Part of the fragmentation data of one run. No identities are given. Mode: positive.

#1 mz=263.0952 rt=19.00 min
(137.0374,150),
(139.0529,90),
(146.0468,142),
(159.0275,88),
(159.0485,127),
(181.0667,108),
(183.0717,104),
(203.0752,104),
(212.0810,111),
(225.0877,239),
(240.0943,260),
(244.9362,157),
(245.9425,97),
(263.0970,999)

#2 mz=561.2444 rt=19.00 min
(339.9787,45),
(350.4025,61),
(361.4484,47),
(396.9049,46),
(405.0423,53),
(449.8179,47),
(490.8033,47),
(494.2979,45),
(523.8246,51),
(547.3354,59),
(550.2552,55),
(556.7897,45),
(558.2504,98),
(561.2504,999)

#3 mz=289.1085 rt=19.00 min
(174.0723,78),
(189.0448,123),
(221.0863,83),
(233.0708,172),
(237.0715,74),
(237.9478,75),
(242.9545,95),
(242.9947,74),
(254.9112,83),
(257.9261,78),
(262.9087,140),
(277.0916,82),
(278.8989,82),
(289.1126,999)

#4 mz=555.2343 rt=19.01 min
(375.1647,74),
(383.8091,77),
(423.1951,96),
(434.4634,77),
(444.4828,78),
(453.2082,91),
(479.2528,74),
(484.9058,77),
(497.7562,79),
(498.4928,75),
(501.7940,79),
(502.9594,79),
(553.1908,184),
(555.2338,999)

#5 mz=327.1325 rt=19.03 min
(190.0491,106),
(228.1185,89),
(233.0663,122),
(238.8598,89),
(261.9090,106),
(263.9035,229),
(277.0962,113),
(286.9290,127),
(296.1490,180),
(299.1216,151),
(304.1355,999),
(308.9060,92),
(322.8892,103),
(323.2072,102)

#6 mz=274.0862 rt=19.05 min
(162.9376,68),
(198.9317,265),
(199.9263,101),
(216.9404,327),
(217.9390,95),
(234.9508,999),
(237.0809,68),
(248.9377,116),
(250.9408,86),
(252.9570,185),
(257.9668,379),
(260.9195,73),
(262.9203,77),
(274.0860,235)

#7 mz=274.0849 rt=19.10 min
(158.9250,156),
(161.0652,89),
(180.9520,90),
(198.9325,419),
(214.9212,73),
(216.9422,351),
(217.9420,83),
(234.9512,999),
(235.9514,117),
(252.9243,77),
(252.9611,202),
(257.9704,256),
(269.9153,73),
(274.0886,83)

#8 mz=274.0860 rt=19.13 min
(134.9462,77),
(180.9480,128),
(194.9099,109),
(198.9318,211),
(216.9406,478),
(230.9348,79),
(232.9254,136),
(234.9525,999),
(235.9513,126),
(252.9650,141),
(253.9164,84),
(257.9686,367),
(258.9616,73),
(269.9219,111)

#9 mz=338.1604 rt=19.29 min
(258.8976,46),
(260.8628,38),
(272.8811,65),
(276.9054,125),
(290.9004,123),
(294.9195,140),
(295.9191,52),
(296.9155,41),
(299.9070,63),
(308.9124,55),
(312.9210,57),
(317.9327,47),
(335.6585,46),
(338.1638,999)

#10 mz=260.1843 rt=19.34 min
(97.9558,160),
(133.9804,143),
(144.0967,136),
(194.9122,259),
(198.9326,453),
(200.9324,136),
(201.1129,217),
(216.9384,303),
(217.9401,149),
(230.9299,169),
(234.9507,694),
(235.9496,177),
(236.9521,157),
(260.1881,999)

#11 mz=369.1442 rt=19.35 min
(233.0690,149),
(251.0827,197),
(259.0867,99),
(263.0733,76),
(271.9045,80),
(277.1002,106),
(298.8877,119),
(320.9236,78),
(338.1601,217),
(346.1460,999),
(346.6519,481),
(347.1460,209),
(354.8841,130),
(369.1472,220)

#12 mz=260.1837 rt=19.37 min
(162.9436,95),
(198.9285,260),
(200.9240,79),
(201.1126,267),
(212.9180,104),
(216.9427,260),
(226.9257,116),
(230.9359,82),
(234.9528,639),
(235.9460,89),
(244.9368,102),
(252.9687,79),
(257.9596,99),
(260.1876,999)

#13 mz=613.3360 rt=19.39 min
(229.1128,57),
(267.7108,55),
(302.1096,50),
(306.1210,51),
(377.1964,63),
(411.2071,54),
(440.8640,51),
(510.0284,52),
(524.7664,56),
(536.7563,59),
(594.8116,60),
(610.3138,64),
(611.3080,70),
(613.3379,999)

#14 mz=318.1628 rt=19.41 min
(134.9483,106),
(180.9454,84),
(240.8956,74),
(251.9155,61),
(260.8928,77),
(262.9164,90),
(267.9164,92),
(269.9162,104),
(276.9582,80),
(278.9217,87),
(297.9034,93),
(301.1289,62),
(306.8841,77),
(318.1641,999)

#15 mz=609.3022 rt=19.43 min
(369.2114,178),
(405.1418,178),
(489.5261,172),
(496.7681,207),
(517.8120,178),
(526.5941,164),
(531.4918,181),
(539.2385,178),
(543.0957,172),
(549.8907,190),
(555.6495,207),
(562.7676,166),
(572.3161,166),
(609.3068,999)

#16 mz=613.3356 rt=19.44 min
(136.0768,6),
(155.0908,5),
(448.1492,5),
(517.4187,6),
(519.1024,5),
(519.3018,6),
(522.2009,6),
(526.0333,5),
(562.7159,5),
(610.3087,12),
(611.2919,6),
(613.3386,999)

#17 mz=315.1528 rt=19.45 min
(196.0838,776),
(218.0998,506),
(233.0690,891),
(258.9036,506),
(262.8955,439),
(271.1295,621),
(273.8876,635),
(276.9109,918),
(277.0910,466),
(290.8889,729),
(293.1461,635),
(294.9165,999),
(304.9082,466),
(308.8981,513)

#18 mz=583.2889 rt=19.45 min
(181.1677,71),
(383.8516,71),
(390.3527,68),
(451.3114,68),
(463.7715,76),
(464.8582,79),
(477.7215,77),
(483.2911,69),
(490.5034,77),
(509.2879,70),
(525.2911,180),
(526.2985,71),
(528.4940,71),
(583.2949,999)

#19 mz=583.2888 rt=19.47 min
(391.8476,45),
(429.3403,43),
(449.8015,48),
(459.9142,43),
(467.8058,40),
(468.1198,40),
(506.2380,40),
(513.8577,39),
(525.2881,333),
(526.2831,44),
(557.2548,41),
(581.2729,45),
(581.7756,42),
(583.2939,999)

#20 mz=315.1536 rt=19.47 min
(152.0487,100),
(175.0839,66),
(189.0430,64),
(196.0864,87),
(213.8858,56),
(218.0925,80),
(251.0814,61),
(276.9142,95),
(277.0993,130),
(293.1420,95),
(294.9249,61),
(295.9301,71),
(312.9385,68),
(315.1566,999)

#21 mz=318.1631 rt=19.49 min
(116.9301,15),
(206.0989,15),
(207.0418,14),
(210.8942,17),
(232.9333,16),
(253.9382,17),
(265.9126,14),
(267.9200,18),
(269.9188,18),
(274.2177,15),
(281.9139,17),
(315.6599,28),
(316.1549,25),
(318.1662,999)

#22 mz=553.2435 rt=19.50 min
(159.0932,135),
(292.9069,86),
(321.8757,89),
(329.8972,93),
(389.8567,108),
(457.8058,96),
(459.3052,122),
(461.1520,89),
(467.3421,83),
(480.4253,93),
(490.3376,90),
(495.2436,253),
(496.2442,97),
(553.2457,999)

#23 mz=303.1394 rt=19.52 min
(185.0717,62),
(189.0444,62),
(218.1107,72),
(227.8816,74),
(245.8814,80),
(245.9081,132),
(251.8995,63),
(252.8838,70),
(263.9016,135),
(270.9180,104),
(279.9025,62),
(300.9076,69),
(301.1249,69),
(303.1432,999)

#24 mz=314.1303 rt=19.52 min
(161.0610,140),
(189.0475,118),
(207.0600,133),
(218.0980,177),
(224.8895,115),
(230.8822,120),
(233.0674,144),
(276.9073,277),
(280.9013,115),
(282.8806,121),
(290.9020,112),
(293.1390,143),
(294.9164,186),
(314.1332,999)

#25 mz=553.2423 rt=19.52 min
(437.2285,102),
(440.8354,72),
(450.5519,52),
(452.8506,56),
(456.0463,48),
(474.2650,59),
(483.4840,51),
(495.2365,276),
(496.2529,97),
(497.1355,51),
(507.0898,51),
(507.4461,59),
(512.7447,52),
(553.2448,999)

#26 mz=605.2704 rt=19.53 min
(221.0539,79),
(295.1391,89),
(302.1307,75),
(309.1482,83),
(434.4800,79),
(461.4501,85),
(463.0274,79),
(494.2052,77),
(540.7963,107),
(544.7612,79),
(552.9402,75),
(593.9496,76),
(602.2592,119),
(605.2775,999)

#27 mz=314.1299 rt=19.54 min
(195.0671,92),
(233.0687,121),
(250.9335,75),
(270.9194,81),
(276.9067,129),
(277.0916,112),
(278.9099,82),
(290.9028,104),
(291.8964,77),
(293.1461,87),
(294.9107,147),
(295.9183,102),
(312.1299,118),
(314.1320,999)

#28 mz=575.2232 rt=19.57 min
(129.0984,82),
(217.1282,77),
(245.8949,97),
(380.6839,78),
(452.8125,77),
(474.9579,83),
(476.2196,78),
(479.8188,86),
(498.7991,74),
(517.2269,267),
(518.2266,99),
(530.8235,74),
(537.7720,80),
(575.2272,999)

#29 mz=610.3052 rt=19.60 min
(120.0798,633),
(342.8366,517),
(371.8256,517),
(395.6584,490),
(400.8039,571),
(400.8716,553),
(440.7015,589),
(496.7895,509),
(503.7755,535),
(518.7721,705),
(564.2904,553),
(580.7855,660),
(583.5822,625),
(607.2834,999)

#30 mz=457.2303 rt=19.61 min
(176.0590,86),
(304.8044,81),
(305.3183,84),
(326.3779,78),
(344.3698,84),
(368.8583,202),
(401.1829,81),
(403.1878,79),
(414.8406,97),
(416.8527,102),
(420.3329,96),
(427.5251,85),
(454.2250,159),
(457.2302,999)

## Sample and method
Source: Homo sapiens
Instrument: maXis
Study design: Metabolomics of human cystic fibrosis lung tissue samples analysed by mass spectrometry.
Material: lung tissue
Method: maXis instrument
Clinical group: cystic fibrosis
Dataset: CysticFibrosis LungTissue
MassIVE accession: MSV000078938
